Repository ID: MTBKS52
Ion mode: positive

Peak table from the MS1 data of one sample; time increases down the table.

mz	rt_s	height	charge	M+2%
628.529	1049	5.7e1	-	-
512.471	1049	4.5e1	-	-
1022.559	1049	3.9e1	-	-
542.517	1049	3.1e1	-	-
487.342	1049	2.7e1	-	-
482.431	1049	2.4e1	-	-
762.730	1049	2.1e1	-	-
538.486	1050	7.7e1	-	-
683.574	1050	4.1e1	-	-
701.592	1050	4.0e1	-	-
561.466	1050	4.3e1	-	-
740.648	1050	3.2e1	-	-
521.445	1050	3.1e1	-	-
611.457	1050	2.3e1	-	-
497.447	1050	1.8e1	-	-
365.863	1050	1.6e1	-	-
548.475	1051	6.7e1	-	-
617.520	1051	6.5e1	-	-
536.473	1051	6.0e1	-	-
537.470	1051	4.1e1	-	-
498.471	1051	3.1e1	-	-
480.419	1051	1.7e1	-	-
103.963	1051	1.7e1	-	-
649.577	1051	7.3e1	-	-
538.492	1051	7.2e1	-	-
671.562	1051	4.8e1	-	-
413.246	1051	4.7e1	-	-
510.463	1051	4.5e1	-	-
512.482	1051	3.8e1	-	-
523.469	1051	2.9e1	-	-
102.090	1051	2.4e1	-	-
576.495	1052	7.7e1	-	-
694.623	1052	6.5e1	-	-
554.518	1052	6.5e1	-	-
710.621	1052	4.6e1	-	-
469.900	1052	4.1e1	-	-
496.451	1052	3.6e1	-	-
573.460	1052	3.4e1	-	-
584.554	1052	3.2e1	-	-
124.091	1052	1.9e1	-	-
486.468	1052	1.5e1	-	-
602.508	1052	7.0e1	-	-
631.538	1052	5.7e1	-	-
565.505	1052	5.6e1	-	-
670.560	1052	5.6e1	-	-
696.615	1052	5.0e1	-	-
549.472	1052	4.3e1	-	-
304.957	1052	3.5e1	-	-
742.643	1052	3.5e1	-	-
725.616	1052	2.6e1	-	-
478.401	1052	1.7e1	-	-
647.566	1053	7.0e1	-	-
562.482	1053	6.4e1	-	-
633.561	1053	6.4e1	-	-
642.536	1053	5.4e1	-	-
684.574	1053	5.2e1	-	-
659.566	1053	5.0e1	-	-
698.590	1053	3.6e1	-	-
197.972	1053	2.3e1	-	-
630.537	1053	7.3e1	-	-
732.637	1053	5.1e1	-	-
670.575	1053	4.6e1	-	-
730.637	1053	4.4e1	-	-
641.527	1053	3.9e1	-	-
493.405	1053	2.0e1	-	-
658.569	1054	6.8e1	-	-
716.624	1054	5.6e1	-	-
601.491	1054	4.8e1	-	-
615.514	1054	4.4e1	-	-
182.186	1054	4.4e1	-	-
102.132	1054	3.9e1	-	-
585.467	1054	3.8e1	-	-
545.430	1054	2.3e1	-	-
1221.610	1054	1.7e1	-	-
674.586	1054	7.3e1	-	-
672.570	1054	7.3e1	-	-
688.611	1054	7.2e1	-	-
524.481	1054	5.7e1	-	-
656.551	1054	5.6e1	-	-
577.494	1054	4.9e1	-	-
522.457	1054	4.5e1	-	-
673.583	1054	4.3e1	-	-
710.587	1054	3.7e1	-	-
569.528	1054	3.4e1	-	-
401.915	1054	3.0e1	-	-
543.416	1054	2.1e1	-	-
704.632	1055	6.3e1	-	-
628.528	1055	4.7e1	-	-
551.492	1055	4.6e1	-	-
615.501	1055	4.3e1	-	-
640.523	1055	3.8e1	-	-
505.407	1055	1.5e1	-	-
129.990	1055	4.6e1	-	-
229.131	1055	3.2e1	-	-
559.448	1055	2.4e1	-	-
492.420	1055	2.1e1	-	-
576.878	1055	1.7e1	-	-
186.146	1056	3.5e1	-	-
587.473	1056	3.3e1	-	-
729.623	1056	2.0e1	-	-
508.903	1056	1.8e1	-	-
607.533	1056	6.6e1	-	-
722.645	1056	4.9e1	-	-
564.499	1057	7.0e1	-	-
565.499	1057	6.0e1	-	-
560.458	1057	3.6e1	-	-
572.471	1057	3.1e1	-	-
510.457	1057	3.0e1	-	-
520.441	1057	2.9e1	-	-
653.504	1057	2.4e1	-	-
569.806	1057	1.5e1	-	-
558.456	1057	2.8e1	-	-
674.595	1058	6.0e1	-	-
441.274	1058	4.4e1	-	-
711.612	1058	3.0e1	-	-
197.971	1058	2.2e1	-	-
605.853	1058	6.5e1	-	-
658.552	1058	5.8e1	-	-
938.676	1058	4.6e1	-	-
744.632	1058	3.7e1	-	-
627.505	1058	3.5e1	-	-
730.639	1058	3.5e1	-	-
532.448	1058	3.0e1	-	-
102.093	1058	2.0e1	-	-
517.408	1058	1.8e1	-	-
780.807	1058	1.7e1	-	-
326.865	1059	3.0e1	-	-
580.540	1059	7.4e1	-	-
702.611	1059	6.2e1	-	-
615.512	1059	4.1e1	-	-
522.463	1059	3.4e1	-	-
699.580	1059	2.9e1	-	-
597.468	1059	2.9e1	-	-
102.097	1059	2.0e1	-	-
740.652	1059	2.0e1	-	-
635.571	1060	6.7e1	-	-
1006.663	1060	5.2e1	-	-
642.545	1060	5.0e1	-	-
659.559	1060	5.0e1	-	-
655.545	1060	4.7e1	-	-
575.484	1060	4.2e1	-	-
1314.613	1060	4.1e1	-	-
524.472	1060	3.5e1	-	-
546.451	1060	3.0e1	-	-
977.696	1060	2.5e1	-	-
902.641	1060	2.4e1	-	-
638.579	1060	6.8e1	-	-
537.872	1060	5.2e1	-	-
1013.728	1060	3.8e1	-	-
697.588	1060	3.3e1	-	-
462.818	1060	2.3e1	-	-
940.703	1060	2.3e1	-	-
725.607	1060	2.2e1	-	-
692.633	1061	6.1e1	-	-
938.689	1061	5.7e1	-	-
877.774	1061	5.6e1	-	-
671.548	1061	4.5e1	-	-
710.615	1061	4.2e1	-	-
1142.632	1061	3.6e1	-	-
1058.660	1061	2.2e1	-	-
673.839	1061	7.1e1	-	-
802.722	1061	6.8e1	-	-
877.757	1061	6.2e1	-	-
870.701	1061	6.0e1	-	-
669.558	1061	4.8e1	-	-
1021.545	1061	4.4e1	-	-
1221.626	1061	3.8e1	-	-
1210.607	1061	3.6e1	-	-
650.800	1061	2.1e1	-	-
1110.686	1062	7.2e1	1	-
686.587	1062	6.3e1	-	-
809.782	1062	6.2e1	-	-
629.525	1062	4.9e1	-	-
1278.601	1062	3.4e1	-	-
1045.666	1062	3.3e1	-	-
685.585	1062	2.7e1	-	-
800.697	1062	2.2e1	-	-
1279.589	1062	1.5e1	-	-
590.515	1062	7.7e1	-	-
1178.661	1062	6.2e1	-	-
603.502	1062	4.7e1	-	-
1149.692	1062	3.9e1	-	-
582.544	1063	7.5e1	1	-
741.810	1063	6.3e1	-	-
1074.646	1063	4.8e1	-	-
670.569	1063	4.3e1	-	-
1353.597	1063	2.3e1	-	-
674.599	1063	7.2e1	-	-
574.493	1063	4.7e1	-	-
1421.677	1063	3.5e1	-	-
1022.556	1063	3.1e1	-	-
510.471	1063	2.9e1	-	-
774.732	1063	1.8e1	-	-
1042.693	1064	6.2e1	-	-
645.553	1064	5.6e1	-	-
401.913	1064	5.2e1	-	-
628.519	1064	5.0e1	-	-
673.579	1064	4.6e1	-	-
945.738	1064	4.3e1	-	-
242.917	1064	3.2e1	-	-
681.553	1064	3.2e1	-	-
712.632	1064	3.1e1	-	-
541.506	1064	2.8e1	-	-
1052.723	1064	1.6e1	-	-
678.612	1064	7.5e1	-	-
690.618	1064	7.1e1	-	-
637.577	1064	6.4e1	-	-
577.495	1064	5.9e1	-	-
661.575	1064	5.8e1	-	-
547.452	1064	3.5e1	-	-
822.449	1064	3.3e1	-	-
624.590	1065	7.8e1	-	-
666.617	1065	7.3e1	-	-
550.488	1065	6.3e1	-	-
600.496	1065	4.6e1	-	-
522.458	1065	4.1e1	-	-
532.436	1065	3.1e1	-	-
538.486	1066	6.4e1	-	-
588.489	1066	5.9e1	-	-
565.508	1066	5.1e1	-	-
659.574	1066	4.8e1	-	-
549.468	1066	4.3e1	-	-
555.526	1066	3.1e1	-	-
841.722	1066	2.9e1	-	-
703.817	1066	2.2e1	-	-
922.722	1066	1.4e1	-	-
704.630	1066	6.3e1	-	-
591.507	1066	5.5e1	-	-
595.540	1066	5.1e1	-	-
522.468	1066	3.6e1	-	-
535.455	1066	3.5e1	-	-
1382.563	1066	3.0e1	-	-
215.120	1066	2.7e1	-	-
505.404	1066	2.0e1	-	-
652.605	1067	7.8e1	-	-
469.895	1067	7.6e1	-	-
619.529	1067	7.5e1	-	-
618.544	1067	7.4e1	-	-
552.506	1067	6.9e1	-	-
672.582	1067	6.5e1	-	-
684.579	1067	5.6e1	-	-
614.511	1067	5.5e1	-	-
696.602	1067	5.2e1	-	-
526.489	1067	4.7e1	-	-
587.467	1067	4.7e1	-	-
551.491	1067	4.0e1	-	-
520.448	1067	3.7e1	-	-
518.410	1067	2.3e1	-	-
658.557	1067	6.3e1	-	-
589.492	1067	4.8e1	-	-
562.492	1068	5.5e1	-	-
682.605	1068	5.4e1	-	-
524.472	1068	5.0e1	-	-
285.892	1069	2.3e1	-	-
144.984	1070	7.7e1	-	-
445.761	1070	4.2e1	-	-
183.961	1070	3.5e1	-	-
158.002	1070	7.3e1	-	-
137.970	1070	5.2e1	-	-
130.009	1070	2.9e1	-	-
108.965	1070	2.0e1	-	-
163.989	1070	2.0e1	-	-
165.986	1071	7.6e1	-	-
475.694	1071	3.4e1	-	-
520.669	1071	2.5e1	-	-
126.969	1071	4.2e1	-	-
487.714	1071	1.9e1	-	-
165.982	1072	5.8e1	-	-
139.468	1072	1.5e1	-	-
353.817	1072	4.2e1	-	-
413.717	1072	3.2e1	-	-
239.883	1073	6.9e1	-	-
353.813	1073	6.8e1	-	-
111.986	1073	6.8e1	-	-
397.720	1073	2.8e1	-	-
534.590	1073	1.5e1	-	-
314.805	1073	3.9e1	-	-
625.585	1073	1.4e1	-	-
131.932	1074	6.8e1	-	-
172.960	1074	5.6e1	-	-
143.045	1074	1.3e1	-	-
126.966	1075	3.2e1	-	-
240.882	1075	1.6e1	-	-
151.951	1075	1.4e1	-	-
108.969	1075	1.3e1	-	-
321.871	1075	1.4e1	-	-
117.968	1075	1.3e1	-	-
303.872	1076	7.6e1	-	-
156.968	1076	5.4e1	-	-
158.004	1076	4.8e1	-	-
131.973	1076	2.7e1	-	-
434.696	1076	2.2e1	-	-
109.023	1076	1.7e1	-	-
408.765	1076	4.2e1	-	-
110.523	1076	3.6e1	-	-
304.872	1076	3.4e1	-	-
137.967	1076	1.6e1	-	-
294.847	1077	2.4e1	-	-
410.752	1077	1.5e1	-	-
159.967	1077	6.3e1	-	-
184.972	1077	3.8e1	-	-
143.960	1077	3.5e1	-	-
127.459	1077	1.8e1	-	-
244.867	1077	1.3e1	-	-
223.978	1078	1.8e1	-	-
124.962	1078	1.4e1	-	-
171.992	1078	6.5e1	-	-
146.978	1078	2.1e1	-	-
136.465	1078	1.4e1	-	-
206.427	1079	1.7e1	-	-
109.027	1079	1.4e1	-	-
147.970	1079	6.5e1	-	-
210.920	1079	2.9e1	-	-
125.473	1079	2.2e1	-	-
153.944	1079	1.4e1	-	-
156.971	1080	3.7e1	-	-
144.982	1080	3.5e1	-	-
148.470	1080	1.6e1	-	-
137.992	1080	1.6e1	-	-
338.830	1080	3.8e1	-	-
236.938	1080	2.9e1	-	-
130.008	1080	1.7e1	-	-
262.861	1080	1.6e1	-	-
185.956	1081	3.8e1	-	-
115.971	1081	3.2e1	-	-
455.741	1081	2.5e1	-	-
223.907	1081	2.1e1	-	-
414.722	1082	4.1e1	-	-
185.961	1082	2.8e1	-	-
386.809	1082	1.9e1	-	-
225.885	1082	1.5e1	-	-
305.859	1082	3.4e1	-	-
117.938	1082	2.8e1	-	-
133.972	1082	2.1e1	-	-
379.833	1082	1.3e1	-	-
153.000	1082	1.3e1	-	-
112.962	1083	5.5e1	-	-
502.708	1083	1.3e1	-	-
165.448	1083	3.8e1	-	-
146.976	1083	2.1e1	-	-
412.735	1083	1.8e1	-	-
334.853	1084	6.1e1	-	-
169.981	1084	3.4e1	-	-
131.975	1084	2.6e1	-	-
114.971	1085	6.6e1	-	-
303.875	1085	3.2e1	-	-
410.744	1085	3.2e1	-	-
115.973	1085	3.7e1	-	-
134.479	1085	1.4e1	-	-
318.781	1086	1.9e1	-	-
149.952	1086	1.9e1	-	-
136.463	1086	1.3e1	-	-
139.967	1086	7.2e1	-	-
310.829	1086	4.3e1	-	-
131.934	1086	1.4e1	-	-
309.836	1087	1.5e1	-	-
453.747	1087	1.7e1	-	-
117.966	1087	1.2e1	-	-
408.756	1088	4.1e1	-	-
363.772	1088	3.9e1	-	-
303.871	1088	2.1e1	-	-
110.524	1088	1.8e1	-	-
310.835	1088	3.7e1	-	-
414.721	1088	3.4e1	-	-
247.857	1088	1.3e1	-	-
165.444	1090	2.9e1	-	-
244.859	1090	2.7e1	-	-
117.942	1090	2.7e1	-	-
260.862	1092	2.2e1	-	-
287.876	1092	6.6e1	-	-
115.971	1092	4.5e1	-	-
149.956	1092	1.5e1	-	-
165.450	1093	2.4e1	-	-
126.973	1093	1.6e1	-	-
131.972	1093	1.6e1	-	-
142.963	1094	7.1e1	-	-
408.761	1094	4.3e1	-	-
186.954	1094	6.2e1	-	-
100.514	1094	1.7e1	-	-
182.982	1095	7.8e1	-	-
276.878	1095	2.2e1	-	-
256.878	1096	2.2e1	-	-
100.512	1096	1.5e1	-	-
184.978	1097	2.4e1	-	-
262.852	1097	1.4e1	-	-
140.960	1098	1.5e1	-	-
131.981	1098	1.3e1	-	-
310.832	1098	2.2e1	-	-
112.958	1099	2.5e1	-	-
244.860	1099	1.5e1	-	-
108.965	1099	1.3e1	-	-
143.964	1100	4.7e1	-	-
145.931	1100	3.9e1	-	-
363.771	1100	2.8e1	-	-
256.881	1100	2.1e1	-	-
263.859	1101	3.4e1	-	-
102.019	1101	1.3e1	-	-
258.873	1102	6.9e1	-	-
186.955	1102	5.9e1	-	-
100.936	1102	1.5e1	-	-
